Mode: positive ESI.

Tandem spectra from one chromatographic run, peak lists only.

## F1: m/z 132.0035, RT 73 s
very strong (above 50% of base peak): m/z 122.019
strong (15-50%): m/z 72.937,86.096,90.948,99.003,113.964
medium (4-15%): m/z 56.965,84.960,87.044,88.023,97.008,107.951,108.958,125.961

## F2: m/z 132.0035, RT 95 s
very strong (above 50% of base peak): m/z 99.003,122.019
strong (15-50%): m/z 72.937,86.097,97.008,113.964
medium (4-15%): m/z 72.081,84.960,88.023,89.940,90.948,97.029,107.951,125.961

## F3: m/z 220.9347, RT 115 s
very strong (above 50% of base peak): m/z 90.977
medium (4-15%): m/z 161.096,174.985,175.028
weak (below 4%): m/z 56.965,86.097,161.059

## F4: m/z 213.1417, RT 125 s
very strong (above 50% of base peak): m/z 213.142
strong (15-50%): m/z 129.048,145.043,195.131
medium (4-15%): m/z 131.027,179.100,197.110
weak (below 4%): m/z 69.045,95.016,113.016,146.043,147.022,195.094,196.134

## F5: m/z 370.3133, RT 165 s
very strong (above 50% of base peak): m/z 136.042
strong (15-50%): m/z 91.057,95.016,285.009,370.314
medium (4-15%): m/z 73.047,114.091,118.032,268.978,303.019,355.070
weak (below 4%): m/z 95.085,299.062,335.294

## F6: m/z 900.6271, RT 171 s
very strong (above 50% of base peak): m/z 229.001,433.298
strong (15-50%): m/z 147.120,214.987,247.011
medium (4-15%): m/z 91.058,213.007,254.963,267.090,281.106,283.086,325.079,434.301,579.376

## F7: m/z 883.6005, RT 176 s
very strong (above 50% of base peak): m/z 229.001,433.299
strong (15-50%): m/z 91.058,147.120,214.986,254.962
medium (4-15%): m/z 213.007,217.199,232.997,281.106,283.084,325.077,409.174,434.300

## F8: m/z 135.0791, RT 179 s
very strong (above 50% of base peak): m/z 93.045,94.052,135.078

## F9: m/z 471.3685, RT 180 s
very strong (above 50% of base peak): m/z 171.014
strong (15-50%): m/z 239.113
medium (4-15%): m/z 153.004,155.020,172.014,471.368
weak (below 4%): m/z 54.988,57.070,69.070,83.086,93.070,207.086,221.103

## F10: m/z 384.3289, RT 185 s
very strong (above 50% of base peak): m/z 384.329
medium (4-15%): m/z 92.053
weak (below 4%): m/z 74.042,132.048,338.341

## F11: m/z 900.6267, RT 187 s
very strong (above 50% of base peak): m/z 433.298
strong (15-50%): m/z 147.120,229.002,247.012
medium (4-15%): m/z 91.057,213.006,214.986,232.997,240.984,254.963,267.090,281.104,325.077,434.301

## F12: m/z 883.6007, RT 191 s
very strong (above 50% of base peak): m/z 229.002,433.299
strong (15-50%): m/z 91.057,147.120,197.012,213.007,214.986,240.984,247.013,254.963,254.999,267.090,325.078,409.171

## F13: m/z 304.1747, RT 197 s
very strong (above 50% of base peak): m/z 113.060
strong (15-50%): m/z 62.982,90.977,129.988
medium (4-15%): m/z 114.063
weak (below 4%): m/z 61.890,80.050,91.054,151.970,169.152,174.992

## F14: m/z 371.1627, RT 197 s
very strong (above 50% of base peak): m/z 371.163
medium (4-15%): m/z 73.029,73.051,91.057,123.080,187.208,217.186,353.061

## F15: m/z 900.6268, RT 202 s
very strong (above 50% of base peak): m/z 433.299
strong (15-50%): m/z 91.057,147.120,214.986,229.002,247.012
medium (4-15%): m/z 213.007,240.984,254.963,267.089,281.105,283.085,325.078,434.302

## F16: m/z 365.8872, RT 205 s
very strong (above 50% of base peak): m/z 129.988
strong (15-50%): m/z 62.982,90.977
weak (below 4%): m/z 52.065,86.101,184.889,197.974,310.701

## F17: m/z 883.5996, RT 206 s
very strong (above 50% of base peak): m/z 229.002,433.299
strong (15-50%): m/z 91.057,147.120,213.006,214.986,247.012,254.963,267.090,281.105,325.076
medium (4-15%): m/z 232.997,268.979,409.172

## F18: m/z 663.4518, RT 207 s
very strong (above 50% of base peak): m/z 383.139,439.204,495.266
strong (15-50%): m/z 57.070,327.078,551.329,607.388
medium (4-15%): m/z 52.994,114.049,182.026,288.925,440.206,496.262

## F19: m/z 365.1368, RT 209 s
very strong (above 50% of base peak): m/z 129.988
strong (15-50%): m/z 62.982,90.977,158.964,365.136
medium (4-15%): m/z 160.969,197.975,228.955
weak (below 4%): m/z 89.060,161.018,297.724,329.963

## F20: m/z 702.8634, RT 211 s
very strong (above 50% of base peak): m/z 158.964,226.952
strong (15-50%): m/z 90.977
medium (4-15%): m/z 59.050,294.939,309.279,362.927
weak (below 4%): m/z 91.058,257.039,257.783,268.791,285.009,593.979,600.686

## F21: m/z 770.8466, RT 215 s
very strong (above 50% of base peak): m/z 158.964,226.952
strong (15-50%): m/z 59.050,90.977,362.927
medium (4-15%): m/z 117.091
weak (below 4%): m/z 57.034,87.044,89.060,227.956,294.937,430.919,503.357,675.698

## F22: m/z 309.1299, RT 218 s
very strong (above 50% of base peak): m/z 309.131
strong (15-50%): m/z 90.977
medium (4-15%): m/z 89.060,92.099,98.917,135.003,151.097,299.035

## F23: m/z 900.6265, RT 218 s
very strong (above 50% of base peak): m/z 229.002,433.299
strong (15-50%): m/z 91.057,147.120,214.986,247.012
medium (4-15%): m/z 213.007,240.983,254.963,267.088,281.106,325.078,434.300,579.375

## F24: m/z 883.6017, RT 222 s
very strong (above 50% of base peak): m/z 229.001,433.298
strong (15-50%): m/z 91.057,147.120,214.987,247.012,254.963
medium (4-15%): m/z 197.012,255.000,267.090,281.105,283.084,325.078,434.302

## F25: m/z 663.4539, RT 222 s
very strong (above 50% of base peak): m/z 439.205,495.266
strong (15-50%): m/z 57.070,327.078,383.142,551.329,607.391
medium (4-15%): m/z 90.977,129.989,223.848,440.210

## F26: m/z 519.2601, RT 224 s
very strong (above 50% of base peak): m/z 519.261
medium (4-15%): m/z 251.046,307.107,363.172,419.235
weak (below 4%): m/z 50.015,64.978,129.987,161.948,180.902,261.009,364.177

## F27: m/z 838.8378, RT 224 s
very strong (above 50% of base peak): m/z 226.952
strong (15-50%): m/z 59.050,90.977,158.964,362.927
medium (4-15%): m/z 430.915
weak (below 4%): m/z 74.938,185.075,294.938,312.274,406.415,589.733

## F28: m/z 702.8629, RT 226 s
very strong (above 50% of base peak): m/z 158.964,226.952
strong (15-50%): m/z 90.977,362.927
medium (4-15%): m/z 59.050
weak (below 4%): m/z 91.058,105.070,209.955,227.954,285.008,294.939,349.382

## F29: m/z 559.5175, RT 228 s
very strong (above 50% of base peak): m/z 559.518
strong (15-50%): m/z 519.260
weak (below 4%): m/z 63.016,90.977,90.996,129.987,320.691

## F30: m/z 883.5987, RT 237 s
very strong (above 50% of base peak): m/z 229.001,433.299
strong (15-50%): m/z 91.057,147.120,213.006,214.986,247.012,254.962,434.299
medium (4-15%): m/z 232.996,254.999,267.089,281.106,325.078

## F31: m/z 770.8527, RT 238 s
very strong (above 50% of base peak): m/z 158.964,226.952
strong (15-50%): m/z 59.050,90.977,362.927
medium (4-15%): m/z 87.044,117.091,430.914
weak (below 4%): m/z 57.034,89.060,115.075,175.133,233.175,294.939

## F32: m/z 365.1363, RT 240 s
very strong (above 50% of base peak): m/z 90.977,129.988,365.136
strong (15-50%): m/z 62.982,158.964
medium (4-15%): m/z 92.981,157.142,160.969,161.019
weak (below 4%): m/z 59.085,60.074,74.922,278.767,328.325

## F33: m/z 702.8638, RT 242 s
very strong (above 50% of base peak): m/z 90.977,158.964,226.952
medium (4-15%): m/z 59.050,362.927
weak (below 4%): m/z 83.923,105.070,129.988,175.996,227.956,294.940,307.045,430.779,510.372

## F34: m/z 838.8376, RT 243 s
very strong (above 50% of base peak): m/z 158.964,226.952
strong (15-50%): m/z 59.050,90.977
medium (4-15%): m/z 117.091,362.927,430.914
weak (below 4%): m/z 89.059,170.030,238.991,294.938,376.699,442.534

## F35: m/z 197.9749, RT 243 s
very strong (above 50% of base peak): m/z 62.982,129.988
medium (4-15%): m/z 90.977,91.054
weak (below 4%): m/z 53.902,68.006,130.992,138.975,173.795

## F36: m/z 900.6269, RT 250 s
very strong (above 50% of base peak): m/z 229.002,433.299
strong (15-50%): m/z 91.057,147.120
medium (4-15%): m/z 213.007,214.986,247.012,254.961,254.999,267.090,281.106,297.100,325.079,434.299

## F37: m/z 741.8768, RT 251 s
very strong (above 50% of base peak): m/z 129.988,158.964,226.952,265.962
strong (15-50%): m/z 59.050,90.977,197.976,401.935
medium (4-15%): m/z 57.034,62.982,94.014,117.091,362.925,549.419

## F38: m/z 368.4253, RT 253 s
very strong (above 50% of base peak): m/z 368.426
strong (15-50%): m/z 90.977
medium (4-15%): m/z 158.964
weak (below 4%): m/z 60.081,67.997,113.916,129.987,165.066,241.984,324.327

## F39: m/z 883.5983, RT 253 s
very strong (above 50% of base peak): m/z 433.297
strong (15-50%): m/z 147.120,213.007,229.002,247.011
medium (4-15%): m/z 59.050,91.057,214.986,232.997,254.962,281.104,297.099,325.077,409.175

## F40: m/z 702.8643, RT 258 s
very strong (above 50% of base peak): m/z 158.964,226.952
strong (15-50%): m/z 90.977,362.926
weak (below 4%): m/z 57.034,59.050,80.070,117.091,227.955,294.938,413.754,430.913,497.020

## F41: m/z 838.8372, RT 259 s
very strong (above 50% of base peak): m/z 158.964,226.952
strong (15-50%): m/z 59.050,90.977,362.926,430.915
medium (4-15%): m/z 117.091,294.940
weak (below 4%): m/z 200.832,242.136,275.056,539.624,624.980,753.125

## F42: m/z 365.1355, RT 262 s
very strong (above 50% of base peak): m/z 129.988
strong (15-50%): m/z 62.982,90.977,365.137
medium (4-15%): m/z 92.981,158.964,160.969,161.019,197.975
weak (below 4%): m/z 74.106,224.829,228.031,357.680

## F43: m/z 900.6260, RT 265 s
very strong (above 50% of base peak): m/z 433.298
strong (15-50%): m/z 147.120,213.007,214.985,229.002,247.012,254.963
medium (4-15%): m/z 91.057,232.996,268.978,281.106,283.084,325.077,434.300

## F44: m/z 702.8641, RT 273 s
very strong (above 50% of base peak): m/z 158.964,226.952
strong (15-50%): m/z 90.977
medium (4-15%): m/z 59.050,294.938,362.927
weak (below 4%): m/z 322.779,430.406,430.911

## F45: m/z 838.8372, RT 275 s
very strong (above 50% of base peak): m/z 158.964,226.952
strong (15-50%): m/z 59.050,90.977,362.926
medium (4-15%): m/z 430.914
weak (below 4%): m/z 294.937,456.820,473.276,484.270,554.395

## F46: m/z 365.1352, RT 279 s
very strong (above 50% of base peak): m/z 90.977,129.988
strong (15-50%): m/z 62.982,158.964,161.019,365.134
medium (4-15%): m/z 74.884,92.981,153.949,160.968
weak (below 4%): m/z 52.931,96.119

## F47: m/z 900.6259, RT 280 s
very strong (above 50% of base peak): m/z 433.299
strong (15-50%): m/z 91.057,147.120,229.002,434.301
medium (4-15%): m/z 59.050,213.006,214.986,217.198,226.951,240.984,247.012,254.962,325.077

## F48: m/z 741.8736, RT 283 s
very strong (above 50% of base peak): m/z 129.988,226.952,265.962
strong (15-50%): m/z 59.050,90.977,158.964
medium (4-15%): m/z 62.982,196.188,197.976,267.250,401.939,466.156
weak (below 4%): m/z 107.846,171.181

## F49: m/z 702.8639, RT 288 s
very strong (above 50% of base peak): m/z 158.964,226.952
strong (15-50%): m/z 90.977
medium (4-15%): m/z 59.050,294.939,362.927
weak (below 4%): m/z 363.928,430.913

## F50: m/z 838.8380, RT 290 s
very strong (above 50% of base peak): m/z 158.964,226.952
strong (15-50%): m/z 90.977,362.925
medium (4-15%): m/z 59.050,430.913
weak (below 4%): m/z 336.005,418.092,534.864,568.625,581.419,643.134,714.676,820.920

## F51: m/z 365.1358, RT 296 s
very strong (above 50% of base peak): m/z 90.977,129.988,365.136
strong (15-50%): m/z 62.982,158.964,160.969
medium (4-15%): m/z 64.978,92.981,161.018
weak (below 4%): m/z 71.014,73.023

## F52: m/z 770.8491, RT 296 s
very strong (above 50% of base peak): m/z 90.977,158.964,226.952
strong (15-50%): m/z 59.050,362.927
medium (4-15%): m/z 294.939,430.914
weak (below 4%): m/z 57.034,87.044,117.091,227.956,447.343,521.375

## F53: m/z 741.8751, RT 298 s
very strong (above 50% of base peak): m/z 129.988,226.952,265.962
strong (15-50%): m/z 59.050,62.982,90.977,158.964,197.975
medium (4-15%): m/z 57.034,401.935
weak (below 4%): m/z 117.091,291.736

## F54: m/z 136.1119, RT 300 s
very strong (above 50% of base peak): m/z 136.112
medium (4-15%): m/z 91.054,134.125

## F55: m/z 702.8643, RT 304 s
very strong (above 50% of base peak): m/z 158.964,226.952
strong (15-50%): m/z 90.977,362.927
medium (4-15%): m/z 294.938
weak (below 4%): m/z 59.050,117.091,227.955,430.916

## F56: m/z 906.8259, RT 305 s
very strong (above 50% of base peak): m/z 226.952
strong (15-50%): m/z 90.977,158.964,362.926
medium (4-15%): m/z 430.913
weak (below 4%): m/z 183.051,226.929,250.213,265.961,283.263,326.238

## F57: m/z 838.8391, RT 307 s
very strong (above 50% of base peak): m/z 226.952
strong (15-50%): m/z 90.977,158.964,362.926
medium (4-15%): m/z 59.050,430.913
weak (below 4%): m/z 117.091,203.890,227.957,279.063,294.938,330.968,348.960,365.706

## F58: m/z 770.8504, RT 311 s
very strong (above 50% of base peak): m/z 90.977,158.964,226.952
strong (15-50%): m/z 362.926
medium (4-15%): m/z 59.050,430.916
weak (below 4%): m/z 57.034,87.044,117.091,170.025,175.132,294.939,303.045,389.863

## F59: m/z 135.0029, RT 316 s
very strong (above 50% of base peak): m/z 64.928,123.964
medium (4-15%): m/z 94.065,105.954,108.056

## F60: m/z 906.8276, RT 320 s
very strong (above 50% of base peak): m/z 158.964,226.952
strong (15-50%): m/z 90.977,362.927
medium (4-15%): m/z 283.263,430.914
weak (below 4%): m/z 50.049,59.050,80.973,91.930,140.993,288.967,311.294
